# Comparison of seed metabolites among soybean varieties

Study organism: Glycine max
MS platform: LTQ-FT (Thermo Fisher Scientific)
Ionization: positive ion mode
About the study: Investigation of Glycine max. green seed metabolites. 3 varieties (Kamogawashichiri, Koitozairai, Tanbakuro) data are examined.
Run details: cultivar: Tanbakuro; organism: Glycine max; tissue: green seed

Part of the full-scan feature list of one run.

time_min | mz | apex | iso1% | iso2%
42.55 | 728.495 | 1.1e3 | - | -
42.55 | 1132.649 | 1.0e3 | - | -
42.60 | 811.919 | 1.9e3 | - | -
42.60 | 738.521 | 1.4e3 | - | -
42.60 | 1120.641 | 1.0e3 | - | -
42.60 | 686.452 | 1.0e3 | - | -
42.60 | 685.500 | 1.0e3 | - | -
42.60 | 416.737 | 9.2e2 | - | -
42.64 | 609.295 | 2.8e3 | - | -
42.64 | 376.019 | 2.4e3 | - | -
42.64 | 834.594 | 1.3e3 | - | -
42.64 | 695.484 | 1.2e3 | - | -
42.64 | 304.634 | 1.1e3 | - | -
42.64 | 1103.583 | 7.9e2 | - | -
42.68 | 709.516 | 1.5e3 | - | -
42.68 | 599.385 | 1.4e3 | - | -
42.68 | 737.421 | 1.3e3 | - | -
42.68 | 738.531 | 1.2e3 | - | -
42.68 | 1120.788 | 9.4e2 | - | -
42.73 | 1141.661 | 1.7e3 | - | -
42.73 | 551.352 | 1.6e3 | - | -
42.73 | 737.474 | 1.5e3 | - | -
42.73 | 1118.866 | 1.5e3 | - | -
42.73 | 378.052 | 1.4e3 | - | -
42.73 | 833.404 | 1.3e3 | - | -
42.73 | 835.569 | 1.0e3 | - | -
42.73 | 833.632 | 8.0e2 | - | -
42.77 | 834.475 | 3.3e3 | - | -
42.77 | 834.426 | 1.6e3 | - | -
42.77 | 380.027 | 1.3e3 | - | -
42.77 | 835.554 | 1.0e3 | - | -
42.81 | 236.184 | 2.7e3 | - | -
42.81 | 712.491 | 2.5e3 | - | -
42.81 | 835.453 | 9.3e2 | - | -
42.85 | 376.048 | 1.6e3 | - | -
42.85 | 810.395 | 1.0e3 | - | -
42.90 | 798.565 | 2.6e3 | - | -
42.90 | 695.432 | 2.0e3 | - | -
42.90 | 685.469 | 1.2e3 | - | -
42.94 | 376.019 | 2.7e3 | 27 | -
42.94 | 685.516 | 9.3e2 | - | -
42.98 | 609.268 | 2.1e3 | - | -
43.03 | 574.497 | 2.3e3 | - | -
43.03 | 391.284 | 1.7e3 | - | -
43.03 | 382.029 | 1.5e3 | - | -
43.03 | 613.444 | 1.3e3 | - | -
43.03 | 378.007 | 1.1e3 | - | -
43.03 | 613.469 | 1.1e3 | - | -
43.03 | 686.464 | 9.4e2 | - | -
43.07 | 736.455 | 3.9e3 | - | -
43.07 | 378.016 | 3.0e3 | - | -
43.07 | 834.501 | 2.2e3 | - | -
43.07 | 862.543 | 1.7e3 | - | -
43.07 | 695.499 | 1.6e3 | - | -
43.07 | 1119.554 | 1.5e3 | - | -
43.07 | 573.465 | 1.3e3 | - | -
43.07 | 625.295 | 1.2e3 | - | -
43.07 | 378.051 | 9.9e2 | - | -
43.07 | 810.330 | 8.1e2 | - | -
43.11 | 834.570 | 2.5e3 | - | -
43.11 | 378.047 | 1.3e3 | - | -
43.11 | 696.435 | 1.1e3 | - | -
43.11 | 810.871 | 1.1e3 | - | -
43.11 | 380.025 | 1.1e3 | - | -
43.11 | 417.256 | 9.5e2 | - | -
43.15 | 709.447 | 2.3e3 | - | -
43.15 | 368.237 | 1.5e3 | - | -
43.19 | 236.184 | 2.7e3 | - | -
43.24 | 378.029 | 2.3e3 | - | -
43.24 | 737.459 | 2.2e3 | - | -
43.24 | 736.551 | 2.0e3 | - | -
43.24 | 954.493 | 1.3e3 | - | -
43.24 | 737.441 | 1.2e3 | - | -
43.24 | 1147.759 | 1.0e3 | - | -
43.28 | 736.531 | 3.8e3 | - | -
43.28 | 712.491 | 1.4e3 | - | -
43.28 | 833.611 | 1.1e3 | - | -
43.28 | 776.502 | 1.0e3 | - | -
43.32 | 674.440 | 3.3e3 | 52 | -
43.32 | 1118.825 | 2.2e3 | - | -
43.32 | 848.566 | 1.8e3 | - | -
43.32 | 736.415 | 1.6e3 | - | -
43.32 | 776.566 | 1.1e3 | - | -
43.37 | 955.620 | 4.6e3 | 38 | -
43.37 | 654.510 | 1.7e3 | - | -
43.37 | 380.043 | 1.4e3 | - | -
43.37 | 1103.629 | 1.4e3 | - | -
43.37 | 1132.655 | 1.3e3 | - | -
43.37 | 954.592 | 1.2e3 | - | -
43.41 | 416.748 | 2.6e3 | - | -
43.41 | 737.518 | 2.2e3 | - | -
43.41 | 368.242 | 1.7e3 | - | -
43.41 | 711.487 | 1.4e3 | - | -
43.41 | 380.022 | 1.4e3 | - | -
43.41 | 954.525 | 1.3e3 | - | -
43.41 | 737.544 | 1.2e3 | - | -
43.45 | 376.032 | 2.7e3 | - | -
43.45 | 626.279 | 1.5e3 | - | -
43.45 | 810.460 | 1.3e3 | 76 | -
43.45 | 709.465 | 1.3e3 | - | -
